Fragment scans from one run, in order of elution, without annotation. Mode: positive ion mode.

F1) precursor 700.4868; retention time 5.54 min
mz,norm. int.
700.477,1000
641.458,155
640.457,345
588.354,109
529.331,101
528.331,257
416.207,144
320.152,334
274.144,116
256.136,79

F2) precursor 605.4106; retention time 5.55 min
mz,norm. int.
603.443,551
602.438,1000
546.386,220
545.380,528
493.274,690
433.256,598
281.139,224
225.077,389
207.072,251
150.127,325

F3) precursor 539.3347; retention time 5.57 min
mz,norm. int.
537.394,141
515.287,50
500.274,52
499.276,82
498.280,329
497.275,1000
459.235,52
442.210,90
441.212,130
150.126,50

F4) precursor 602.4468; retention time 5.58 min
mz,norm. int.
602.439,1000
600.411,504
545.380,424
493.276,135
490.313,196
488.310,284
433.255,191
358.160,111
197.080,141
150.127,180

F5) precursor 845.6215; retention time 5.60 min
mz,norm. int.
843.614,247
786.607,304
785.586,795
733.490,355
674.466,301
673.466,539
561.340,506
297.099,247
279.090,1000
150.130,653

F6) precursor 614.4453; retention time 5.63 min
mz,norm. int.
614.441,1000
612.412,24
558.384,22
504.315,30
503.318,161
502.315,329
428.247,24
391.191,26
390.189,149
372.188,25

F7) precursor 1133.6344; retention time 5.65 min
mz,norm. int.
1133.625,1000
1062.558,49
1061.572,78
1034.552,60
962.527,54
890.470,87
763.410,49
691.352,77
520.263,57
393.209,66

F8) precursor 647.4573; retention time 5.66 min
mz,norm. int.
647.450,1000
645.374,123
608.388,79
607.387,200
536.331,70
535.326,258
517.312,117
423.190,104
405.189,53
212.120,80

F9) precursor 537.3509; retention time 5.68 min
mz,norm. int.
535.393,67
534.383,83
378.308,71
314.187,87
313.185,1000
312.172,64
300.174,120
299.168,953
263.200,87
249.188,57

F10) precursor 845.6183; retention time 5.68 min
mz,norm. int.
845.611,1000
786.594,104
785.588,151
733.483,129
673.461,164
561.337,174
297.097,208
280.089,143
279.085,264
261.080,144

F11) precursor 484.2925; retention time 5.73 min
mz,norm. int.
484.287,1000
482.448,31
482.308,13
481.387,22
481.256,7
466.394,8
443.331,16
441.348,6
316.099,25
244.087,32

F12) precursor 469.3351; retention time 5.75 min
mz,norm. int.
469.336,1000
467.812,58
467.379,956
466.367,156
429.339,50

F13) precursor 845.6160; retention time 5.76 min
mz,norm. int.
845.610,853
785.593,266
733.501,148
673.461,181
621.370,101
561.335,215
297.105,248
279.088,1000
233.091,121
150.131,156

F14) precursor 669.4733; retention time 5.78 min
mz,norm. int.
669.477,1000
667.617,55
666.709,54
666.497,57
665.473,45
654.386,50
647.782,67
647.454,47
469.326,40
150.129,132

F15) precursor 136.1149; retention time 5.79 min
mz,norm. int.
136.113,1000
134.102,61
122.090,40
121.091,408
120.082,104
118.056,100

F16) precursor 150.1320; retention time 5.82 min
mz,norm. int.
150.129,1000
136.108,63
135.105,477
134.097,83
120.080,26

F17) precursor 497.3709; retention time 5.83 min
mz,norm. int.
497.366,1000
495.561,70
495.378,43
494.562,91
455.341,19
454.373,23
453.333,12
329.176,27
226.953,16

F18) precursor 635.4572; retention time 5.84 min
mz,norm. int.
635.451,1000
633.435,275
524.326,47
523.326,128
521.307,109
500.364,40
498.367,44
497.367,92
409.173,57
226.948,38

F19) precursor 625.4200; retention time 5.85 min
mz,norm. int.
623.389,376
622.408,554
511.359,297
497.281,1000
335.247,327
315.104,267
314.200,307
311.309,297
218.924,267
150.126,584

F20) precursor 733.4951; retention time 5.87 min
mz,norm. int.
733.485,1000
731.523,122
730.522,204
674.464,193
673.463,550
621.360,153
561.340,336
297.097,199
279.086,416
261.079,119

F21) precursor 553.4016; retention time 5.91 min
mz,norm. int.
315.182,54
314.188,153
313.184,1000
263.202,56

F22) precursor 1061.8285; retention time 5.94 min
mz,norm. int.
532.407,134
531.409,322
346.215,262
345.211,1000
292.208,65
291.202,232
273.194,214
177.026,87
169.197,137
123.010,68

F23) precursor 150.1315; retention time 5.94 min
mz,norm. int.
150.130,1000
136.107,66
135.106,490
134.099,86
122.093,22

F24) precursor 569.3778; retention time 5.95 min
mz,norm. int.
569.383,1000
402.200,7
401.198,18
329.176,11

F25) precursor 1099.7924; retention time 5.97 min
mz,norm. int.
570.387,42
569.385,92
555.395,79
554.394,310
553.390,1000
314.187,149
313.183,831
263.203,45

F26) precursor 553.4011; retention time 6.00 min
mz,norm. int.
315.182,61
314.189,160
313.185,1000
263.204,50

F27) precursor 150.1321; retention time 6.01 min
mz,norm. int.
150.130,1000
136.108,52
135.106,520
134.098,99

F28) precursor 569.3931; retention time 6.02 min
mz,norm. int.
569.389,1000
567.428,7
566.392,10
565.373,6
403.202,7
401.199,31
329.177,13

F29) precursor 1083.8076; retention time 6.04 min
mz,norm. int.
555.397,61
554.398,347
553.393,1000
315.182,68
314.187,131
313.184,787
263.204,55

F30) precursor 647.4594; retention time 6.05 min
mz,norm. int.
647.453,1000
589.448,248
538.348,76
537.336,176
536.331,144
535.328,367
477.314,60
423.204,135
365.201,48
213.084,93

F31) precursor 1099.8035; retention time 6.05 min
mz,norm. int.
569.388,63
555.392,67
554.398,295
553.391,1000
315.193,62
314.190,146
313.184,708
263.198,75
158.960,49

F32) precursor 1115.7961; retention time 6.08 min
mz,norm. int.
1115.802,231
1113.807,93
571.394,128
570.390,325
569.388,1000
349.123,93
316.164,86
313.103,83
226.947,80
150.131,83

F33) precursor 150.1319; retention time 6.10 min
mz,norm. int.
150.130,1000
136.109,60
135.106,554
134.098,100
120.080,27

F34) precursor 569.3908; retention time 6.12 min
mz,norm. int.
569.389,1000
567.411,97
566.392,29
329.189,37
328.193,24
327.202,137
314.188,21
313.181,227
226.954,31
150.130,22

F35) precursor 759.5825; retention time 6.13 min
mz,norm. int.
759.581,1000
728.025,20
649.456,40
648.458,121
647.453,370
536.329,73
535.326,180
517.325,24
423.203,52
405.194,29

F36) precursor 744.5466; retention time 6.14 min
mz,norm. int.
744.545,1000
742.526,137
684.525,272
632.423,160
589.314,132
572.394,196
460.274,248
308.153,131
251.095,333
212.122,250

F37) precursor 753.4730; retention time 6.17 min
mz,norm. int.
753.468,1000
751.562,81
749.521,74
696.535,65
647.452,68
535.312,56
492.983,42
472.268,113
320.148,42
150.130,182

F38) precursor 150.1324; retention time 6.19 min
mz,norm. int.
150.129,1000
136.107,57
135.105,487
134.096,91
120.080,24

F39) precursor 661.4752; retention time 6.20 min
mz,norm. int.
659.501,189
658.500,392
602.444,423
601.440,1000
550.340,269
549.334,826
490.319,271
489.316,608
377.191,382
225.078,570

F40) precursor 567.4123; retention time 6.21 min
mz,norm. int.
567.406,593
565.427,120
501.536,67
328.198,136
327.197,786
314.183,187
313.180,1000
263.202,77
251.185,61
226.953,162

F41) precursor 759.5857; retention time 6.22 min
mz,norm. int.
757.543,596
756.538,1000
697.520,242
696.517,333
648.449,217
647.446,579
584.396,316
535.327,206
472.265,254
320.148,432

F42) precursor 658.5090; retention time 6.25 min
mz,norm. int.
658.501,1000
601.442,316
549.337,298
547.377,92
546.372,293
489.313,334
434.250,121
377.192,145
225.077,218
207.067,131

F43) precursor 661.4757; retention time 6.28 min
mz,norm. int.
661.467,1000
659.510,70
658.503,181
602.449,72
601.444,185
549.339,207
546.373,102
489.322,105
225.078,130
207.067,61

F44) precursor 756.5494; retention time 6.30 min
mz,norm. int.
696.519,143
647.452,219
644.418,95
585.397,57
584.393,112
535.322,98
472.269,98
320.148,73
151.131,142
150.129,1000

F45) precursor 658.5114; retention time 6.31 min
mz,norm. int.
658.503,1000
656.495,831
601.446,901
549.340,803
546.375,574
544.363,377
489.327,465
437.218,423
225.077,722
207.067,373

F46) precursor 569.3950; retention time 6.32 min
mz,norm. int.
569.388,1000
567.268,59
566.573,47
402.207,76
331.176,68
330.184,83
329.177,589

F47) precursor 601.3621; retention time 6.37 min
mz,norm. int.
601.356,1000
599.520,33
598.595,21
538.401,25
537.390,54
433.171,27
329.173,21
298.217,19
151.132,23
150.129,29

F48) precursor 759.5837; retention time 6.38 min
mz,norm. int.
759.580,1000
758.036,69
757.543,155
757.037,281
756.539,345
648.458,142
647.452,271
536.335,65
535.325,136
150.130,98

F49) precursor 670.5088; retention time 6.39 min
mz,norm. int.
670.507,1000
667.136,46
602.365,49
601.362,156
560.385,37
559.384,150
558.379,296
447.254,43
446.258,177
334.133,69

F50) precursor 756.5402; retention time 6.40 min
mz,norm. int.
756.536,1000
754.047,17
753.482,18
647.443,73
644.422,22
554.410,15
320.152,32
253.070,21
213.127,15
150.127,86

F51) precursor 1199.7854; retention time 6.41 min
mz,norm. int.
1199.779,1000
1197.765,240
1196.748,77
1195.743,96
922.595,48
921.586,82
899.607,40
897.580,39
259.176,51
219.179,60

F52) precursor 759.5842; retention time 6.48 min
mz,norm. int.
759.573,1000
757.550,555
757.018,575
756.520,522
647.445,408
646.443,189
645.446,143
535.327,167
515.375,151
150.123,165

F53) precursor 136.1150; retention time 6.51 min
mz,norm. int.
136.112,1000
121.089,374
120.082,220

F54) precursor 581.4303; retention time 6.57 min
mz,norm. int.
581.428,449
579.429,75
578.647,94
578.433,63
342.217,79
341.212,835
314.187,252
313.181,1000
294.168,69
263.192,77

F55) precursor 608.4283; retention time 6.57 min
mz,norm. int.
606.404,803
605.409,1000
150.124,606

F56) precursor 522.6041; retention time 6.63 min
mz,norm. int.
519.380,593
483.362,463
481.367,741
475.399,593
298.356,482
270.316,1000

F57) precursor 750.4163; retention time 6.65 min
mz,norm. int.
713.384,49
712.389,135
711.377,538
710.380,589
709.374,1000
695.343,108
694.350,115
693.343,287
653.312,53
631.416,50

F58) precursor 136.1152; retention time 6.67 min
mz,norm. int.
136.113,1000
134.095,75
122.092,70
121.088,415
120.079,93

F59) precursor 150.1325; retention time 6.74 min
mz,norm. int.
150.129,1000
136.108,64
135.105,443
134.097,86
120.081,21

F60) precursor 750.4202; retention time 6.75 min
mz,norm. int.
712.381,203
711.377,541
710.383,500
709.377,1000
696.347,62
695.344,153
694.353,135
693.347,278
653.317,62

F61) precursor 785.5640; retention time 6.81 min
mz,norm. int.
783.868,663
783.541,500
782.158,533
730.518,826
729.529,1000
677.411,446
674.451,935
297.091,555
280.088,555
279.094,761

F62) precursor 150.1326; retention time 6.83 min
mz,norm. int.
150.129,1000
136.108,54
135.105,502
134.098,62

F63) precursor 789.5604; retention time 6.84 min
mz,norm. int.
786.578,482
730.524,502
729.529,1000
677.420,375
618.404,359
617.399,815
505.278,448
297.099,406
280.090,280
279.086,545

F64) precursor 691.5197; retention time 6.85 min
mz,norm. int.
689.495,1000
606.488,151
579.383,918
578.387,140
577.373,497
575.881,140
468.246,140
467.258,331
466.233,144
465.237,284

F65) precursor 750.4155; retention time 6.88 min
mz,norm. int.
712.376,207
711.378,418
710.384,285
709.373,1000
695.341,124
694.366,81
693.348,202
637.293,83
469.310,216
150.127,116

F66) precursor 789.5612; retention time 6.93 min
mz,norm. int.
786.584,296
730.526,403
729.528,588
618.409,275
617.398,576
505.273,447
297.095,364
279.087,1000
261.079,296
233.080,293

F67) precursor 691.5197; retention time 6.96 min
mz,norm. int.
689.494,1000
651.444,90
580.359,135
579.378,274
578.378,157
577.367,653
521.312,86
467.260,135
465.240,204
409.185,86

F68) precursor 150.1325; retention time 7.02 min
mz,norm. int.
150.130,1000
136.108,63
135.106,494
134.097,101

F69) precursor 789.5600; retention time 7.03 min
mz,norm. int.
789.552,1000
730.520,247
729.530,256
678.430,173
617.406,241
297.099,364
279.088,818
261.074,176
233.081,170
187.072,148

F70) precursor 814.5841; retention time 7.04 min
mz,norm. int.
814.572,1000
812.527,21
547.632,22
546.365,29
336.921,16
150.131,100

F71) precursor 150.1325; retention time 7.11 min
mz,norm. int.
150.129,1000
136.108,44
135.106,447
134.097,81
120.081,22

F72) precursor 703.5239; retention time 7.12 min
mz,norm. int.
703.515,1000
593.399,27
592.391,126
591.386,318
480.266,28
479.260,116
461.253,30
367.136,30
349.125,14
322.166,39

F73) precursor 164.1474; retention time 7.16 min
mz,norm. int.
164.146,1000
149.119,57
147.081,53
136.112,107
135.104,235
134.094,235

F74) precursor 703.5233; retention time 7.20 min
mz,norm. int.
703.513,1000
592.388,100
591.387,318
480.274,23
479.260,93
434.288,35
350.161,53
322.169,56
304.160,31
286.148,31

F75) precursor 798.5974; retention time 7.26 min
mz,norm. int.
686.464,94
537.388,103
150.135,67
137.114,110
136.113,1000

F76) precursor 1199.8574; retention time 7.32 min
mz,norm. int.
687.441,48
686.440,209
685.436,508
539.396,91
538.398,371
537.397,1000

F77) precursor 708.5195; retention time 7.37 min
mz,norm. int.
687.480,195
663.453,174
608.395,232
607.391,272
552.335,257
551.329,855
496.272,345
495.269,1000
439.203,558
383.138,354

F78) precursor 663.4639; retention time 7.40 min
mz,norm. int.
608.395,80
607.390,186
552.336,163
551.329,384
496.269,305
495.269,1000
440.208,150
439.205,548
383.143,345
327.080,114

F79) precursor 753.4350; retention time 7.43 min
mz,norm. int.
687.435,160
686.435,567
685.435,1000

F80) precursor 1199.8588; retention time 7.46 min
mz,norm. int.
687.431,79
686.436,191
685.440,540
539.401,81
538.394,272
537.396,1000

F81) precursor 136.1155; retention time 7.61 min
mz,norm. int.
136.114,1000
134.096,112
122.093,75
121.089,533
120.079,121
119.079,43

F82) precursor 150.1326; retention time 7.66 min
mz,norm. int.
136.107,134
135.104,1000
134.095,209

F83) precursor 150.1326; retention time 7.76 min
mz,norm. int.
136.107,154
135.104,1000
134.096,171

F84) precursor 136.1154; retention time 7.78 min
mz,norm. int.
136.112,1000
134.101,156
133.084,35
121.089,214
120.079,80

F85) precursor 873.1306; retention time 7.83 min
mz,norm. int.
702.849,135
604.506,120
569.360,231
498.887,144
437.416,183
430.908,202
213.115,264
212.120,1000

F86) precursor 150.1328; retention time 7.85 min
mz,norm. int.
136.106,94
135.104,1000
134.096,187

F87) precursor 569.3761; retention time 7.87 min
mz,norm. int.
567.472,254
566.575,307
226.951,1000
158.959,482

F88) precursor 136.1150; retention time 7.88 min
mz,norm. int.
136.113,1000
134.098,39
121.089,327
120.080,115

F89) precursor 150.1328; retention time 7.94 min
mz,norm. int.
150.130,1000
136.108,62
135.105,509
134.097,80

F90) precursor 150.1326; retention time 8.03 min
mz,norm. int.
150.130,1000
136.109,53
135.106,479
134.098,74
120.081,28

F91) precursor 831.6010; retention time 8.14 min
mz,norm. int.
831.602,1000
721.471,124
720.479,114
719.476,408
645.427,63
608.350,110
607.355,157
551.279,82
477.230,92
150.131,333

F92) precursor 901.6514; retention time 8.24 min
mz,norm. int.
900.127,240
899.571,215
833.599,438
831.602,1000
626.827,248
498.903,331
430.918,446

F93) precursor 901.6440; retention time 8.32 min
mz,norm. int.
898.952,1000
898.776,432
857.987,469
831.593,790
362.920,420
272.207,469
226.952,358
150.131,655

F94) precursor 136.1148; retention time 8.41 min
mz,norm. int.
136.113,1000
121.089,565
120.082,64

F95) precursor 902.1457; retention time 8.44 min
mz,norm. int.
900.192,687
899.743,875
833.603,750
832.582,771
831.600,729
794.294,833
437.198,771
430.915,729
362.928,1000
226.952,896

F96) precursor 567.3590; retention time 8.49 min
mz,norm. int.
565.421,1000
226.949,223

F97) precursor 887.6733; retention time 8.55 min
mz,norm. int.
777.533,206
776.538,347
775.527,1000
664.400,266
663.407,788
645.398,166
552.286,194
551.284,391
533.250,175
495.213,191

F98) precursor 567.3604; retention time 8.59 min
mz,norm. int.
565.644,77
565.430,1000
565.282,102
564.452,82
554.379,95
525.437,124
399.151,62
226.953,592
158.962,244

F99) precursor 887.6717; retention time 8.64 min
mz,norm. int.
777.537,125
776.528,488
775.532,1000
664.422,288
663.405,892
589.384,121
551.297,142
533.267,192
439.145,158
212.113,167

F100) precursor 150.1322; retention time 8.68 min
mz,norm. int.
150.129,1000
136.108,38
135.106,508
134.098,76

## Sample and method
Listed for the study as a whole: unidentified soil organisms, unidentified plant colonizing microorganisms
Instrument: micrOTOF-Q II
Preparation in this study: Swabs soaked in ethyl acetate used to sample plant surfaces and soil; extracts analysed by LC-MS on a micrOTOF-Q II.
Material: soil swab
Extract: ethyl acetate
Data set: Tomato Plant 3D Swabs with controls
Keywords: plants, microbiome, soil
